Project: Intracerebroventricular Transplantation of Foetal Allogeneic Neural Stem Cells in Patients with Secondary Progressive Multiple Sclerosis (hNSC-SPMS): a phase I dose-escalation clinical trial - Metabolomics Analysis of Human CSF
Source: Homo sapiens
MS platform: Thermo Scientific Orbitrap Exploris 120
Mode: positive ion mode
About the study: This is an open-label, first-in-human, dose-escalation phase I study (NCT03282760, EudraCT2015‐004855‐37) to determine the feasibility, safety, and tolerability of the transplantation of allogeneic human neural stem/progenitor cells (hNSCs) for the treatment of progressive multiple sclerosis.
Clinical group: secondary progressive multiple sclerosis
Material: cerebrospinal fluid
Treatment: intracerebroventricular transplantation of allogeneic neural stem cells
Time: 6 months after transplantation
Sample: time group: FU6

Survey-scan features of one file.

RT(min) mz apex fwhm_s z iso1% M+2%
2.07 125.0962 6.4e4 1 - - -
2.07 385.1673 6.1e4 1 - - -
2.07 338.3418 5.7e4 18 - - -
2.07 496.3399 5.1e4 2 - - -
2.07 536.1657 4.7e4 10 - - -
2.07 183.9882 4.7e4 1 - - -
2.07 349.1986 4.2e4 6 - - -
2.07 387.2742 3.8e5 2 1 19 -
2.07 277.1282 2.8e5 1 - - -
2.07 235.1304 1.9e5 1 - - -
2.07 406.3380 1.8e5 7 - - -
2.07 741.1959 1.8e5 14 1 72 -
2.07 318.3003 1.4e5 1 - - -
2.07 90.0085 1.0e5 3 - - -
2.07 185.1172 9.6e4 1 - - -
2.07 391.3327 6.5e4 5 - - -
2.07 277.1409 5.5e4 5 - - -
2.07 230.1056 5.4e4 1 - - -
2.07 501.1581 5.1e4 1 - - -
2.07 744.1939 4.9e4 14 - - -
2.07 337.2350 4.3e4 9 - - -
2.07 146.0812 4.2e4 9 - - -
2.07 538.1450 6.5e5 7 1 42 26
2.07 206.5127 4.4e5 1 - - -
2.07 391.2844 3.7e5 6 - - -
2.07 521.1184 3.6e5 7 - - -
2.07 361.0362 3.5e5 2 - - -
2.07 299.0618 3.3e5 2 - - -
2.07 258.2792 3.1e5 1 - - -
2.07 340.0532 2.2e5 2 - - -
2.07 341.0511 1.6e5 1 - - -
2.07 407.0416 1.5e5 1 - - -
2.07 256.2999 1.3e5 1 - - -
2.07 322.0777 1.2e5 2 - - -
2.07 370.9915 9.0e4 1 - - -
2.07 316.2847 8.1e4 2 - - -
2.07 460.9613 7.0e4 2 - - -
2.07 281.0511 6.7e4 2 - - -
2.07 327.1416 6.7e4 1 - - -
2.07 438.9792 6.4e4 2 - - -
2.07 300.0610 5.1e4 2 - - -
2.07 301.0585 4.7e4 1 - - -
2.08 543.1004 3.9e5 6 1 40 27
2.08 413.2664 3.4e5 6 1 26 -
2.08 80.0495 1.2e5 10 - - -
2.08 293.1722 6.6e4 4 - - -
2.08 805.2652 5.0e4 8 1 64 -
2.08 801.1591 4.9e4 9 - - -
2.08 411.0940 4.6e4 4 - - -
2.08 241.2162 4.3e4 5 - - -
2.08 785.1844 2.1e5 10 - - -
2.08 161.0813 1.8e5 2 - - -
2.08 199.1693 1.1e5 1 - - -
2.08 149.0233 8.1e4 2 - - -
2.08 300.2897 5.1e4 1 - - -
2.08 291.1567 4.1e4 7 - - -
2.09 309.0860 4.2e5 1 - - -
2.09 384.3249 1.3e5 7 - - -
2.09 214.2529 5.9e4 1 - - -
2.09 110.0715 5.0e4 2 - - -
2.09 113.0711 3.1e5 1 - - -
2.09 83.0605 2.2e5 3 - - -
2.09 124.0871 1.5e5 2 - - -
2.09 99.0138 1.3e5 2 - - -
2.09 140.0819 1.1e5 2 - - -
2.09 743.1937 8.5e4 15 - - -
2.09 99.0555 5.3e4 2 - - -
2.09 155.1431 4.6e4 6 - - -
2.09 355.2775 4.6e4 9 - - -
2.10 195.0652 5.0e5 1 - - -
2.10 136.0216 2.7e5 1 - - -
2.10 371.3167 8.7e4 6 2 43 -
2.10 559.0744 4.4e4 5 - - -
2.10 328.3211 7.7e5 2 1 23 -
2.10 261.1098 6.9e5 1 1 15 -
2.10 633.1506 5.4e5 15 1 53 33
2.10 786.1835 8.5e4 8 1 38 -
2.10 205.0171 7.4e4 11 - - -
2.10 249.1461 6.6e4 3 - - -
2.10 505.3351 4.8e4 1 - - -
2.10 163.0754 4.5e4 1 - - -
2.11 797.1622 2.6e5 6 1 65 58
2.11 398.3408 2.1e5 7 2 49 -
2.11 407.3462 2.0e5 7 - - -
2.11 688.1619 1.8e5 3 1 64 -
2.11 924.2705 1.3e5 6 - - -
2.11 397.8344 1.0e5 5 - - -
2.11 393.3302 9.5e4 7 2 56 -
2.11 708.1700 7.4e4 15 - - -
2.11 610.1846 7.0e4 5 1 54 -
2.11 374.3266 6.7e4 1 - - -
2.11 691.1596 5.0e4 2 - - -
2.11 211.1693 4.7e4 4 - - -
2.11 797.6256 4.4e4 10 - - -
2.11 598.8485 3.9e4 2 - - -
2.11 228.1958 6.7e5 1 1 15 -
2.11 434.3057 6.3e4 17 - - -
2.11 291.1932 4.3e4 2 - - -
2.11 159.9690 2.7e5 1 - - -
2.11 191.1641 1.1e5 1 - - -
